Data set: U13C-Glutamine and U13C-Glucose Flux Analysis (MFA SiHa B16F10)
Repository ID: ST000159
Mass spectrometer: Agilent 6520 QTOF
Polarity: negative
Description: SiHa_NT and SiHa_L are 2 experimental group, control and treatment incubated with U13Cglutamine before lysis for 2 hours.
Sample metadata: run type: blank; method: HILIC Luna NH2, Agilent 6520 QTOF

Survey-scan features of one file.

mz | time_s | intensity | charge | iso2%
249.032 | 22 | 2.1e3 | - | -
263.006 | 24 | 2.0e3 | - | -
263.005 | 29 | 1.8e3 | - | -
249.033 | 44 | 2.0e3 | - | -
233.043 | 44 | 1.9e3 | - | -
156.948 | 61 | 1.8e3 | - | -
417.073 | 62 | 1.5e4 | 1 | -
435.082 | 62 | 3.3e3 | 1 | -
329.093 | 62 | 2.1e3 | - | -
263.005 | 67 | 2.0e3 | 1 | -
263.009 | 72 | 1.8e3 | - | -
193.054 | 87 | 2.3e3 | - | -
194.936 | 96 | 1.9e3 | 1 | -
465.161 | 98 | 1.9e3 | - | -
258.923 | 101 | 1.9e3 | - | -
286.913 | 109 | 2.4e3 | - | -
345.088 | 114 | 2.4e3 | - | -
208.071 | 114 | 1.9e3 | - | -
253.020 | 115 | 2.3e3 | - | -
247.044 | 116 | 4.7e3 | 1 | -
141.017 | 116 | 3.1e3 | - | -
176.982 | 117 | 2.2e3 | - | -
433.289 | 118 | 1.9e3 | - | -
275.106 | 119 | 2.7e3 | - | -
325.022 | 119 | 2.7e3 | - | -
433.279 | 128 | 1.9e3 | - | -
416.267 | 133 | 2.1e3 | - | -
441.146 | 135 | 2.0e3 | - | -
396.346 | 136 | 2.0e3 | - | -
157.123 | 138 | 6.6e3 | - | -
308.295 | 140 | 3.7e3 | - | -
152.931 | 140 | 2.1e3 | - | -
241.106 | 140 | 2.0e3 | - | -
242.175 | 142 | 7.5e3 | - | -
336.327 | 143 | 6.2e4 | 1 | 4
150.934 | 143 | 3.2e3 | - | -
356.332 | 143 | 3.1e3 | 1 | -
329.285 | 144 | 2.4e3 | - | -
396.348 | 144 | 1.9e3 | - | -
401.327 | 145 | 3.8e3 | 1 | -
405.300 | 147 | 3.5e3 | - | -
553.338 | 147 | 2.3e3 | - | -
701.588 | 148 | 8.4e3 | 1 | 27
617.481 | 148 | 4.9e3 | 1 | 32
533.387 | 148 | 3.6e3 | - | -
611.351 | 148 | 3.3e3 | - | -
479.178 | 148 | 3.2e3 | - | -
389.307 | 148 | 2.1e3 | - | -
403.309 | 148 | 1.9e3 | 1 | -
194.938 | 149 | 2.6e3 | - | -
205.159 | 149 | 2.2e3 | - | -
239.059 | 150 | 3.8e4 | 1 | 16
165.040 | 150 | 3.2e4 | 1 | 10
406.158 | 150 | 8.4e3 | - | -
551.341 | 150 | 7.1e3 | 1 | -
677.548 | 150 | 6.0e3 | - | -
168.964 | 150 | 4.4e3 | - | -
715.594 | 150 | 3.5e3 | 1 | 48
679.546 | 150 | 3.5e3 | - | -
793.309 | 150 | 3.5e3 | - | -
123.011 | 150 | 3.4e3 | - | -
333.155 | 150 | 2.7e3 | - | -
253.217 | 150 | 2.4e3 | - | -
433.139 | 150 | 2.2e3 | - | -
682.583 | 150 | 1.9e3 | - | -
553.197 | 150 | 1.8e3 | - | -
172.957 | 151 | 5.9e4 | - | -
313.078 | 151 | 3.0e4 | 1 | 18
223.028 | 151 | 2.9e4 | 1 | 14
119.036 | 151 | 2.6e4 | 1 | 4
955.972 | 151 | 2.1e4 | 1 | 36
641.572 | 151 | 2.0e4 | 1 | 24
186.973 | 151 | 1.1e4 | - | -
599.234 | 151 | 9.2e3 | 1 | -
149.009 | 151 | 7.9e3 | - | -
297.047 | 151 | 6.7e3 | 1 | 25
281.248 | 151 | 6.1e3 | 1 | -
1040.038 | 151 | 5.7e3 | - | -
91.022 | 151 | 5.5e3 | - | -
646.608 | 151 | 4.5e3 | 1 | -
982.996 | 151 | 3.2e3 | - | -
999.920 | 151 | 3.0e3 | - | -
345.282 | 151 | 2.9e3 | 1 | -
794.312 | 151 | 2.8e3 | 1 | -
329.286 | 151 | 2.5e3 | - | -
437.232 | 151 | 2.0e3 | - | -
727.994 | 151 | 1.8e3 | - | -
154.947 | 152 | 4.5e4 | - | -
996.011 | 152 | 1.4e4 | 1 | 6
136.936 | 152 | 1.1e4 | - | -
966.001 | 152 | 8.1e3 | - | -
966.998 | 152 | 8.0e3 | 1 | -
173.957 | 152 | 6.9e3 | - | -
155.946 | 152 | 5.0e3 | - | -
168.962 | 152 | 4.7e3 | - | -
645.534 | 152 | 3.2e3 | - | -
263.006 | 152 | 2.2e3 | - | -
233.923 | 152 | 1.9e3 | - | -
405.156 | 153 | 2.8e4 | - | -
292.891 | 153 | 1.8e4 | - | -
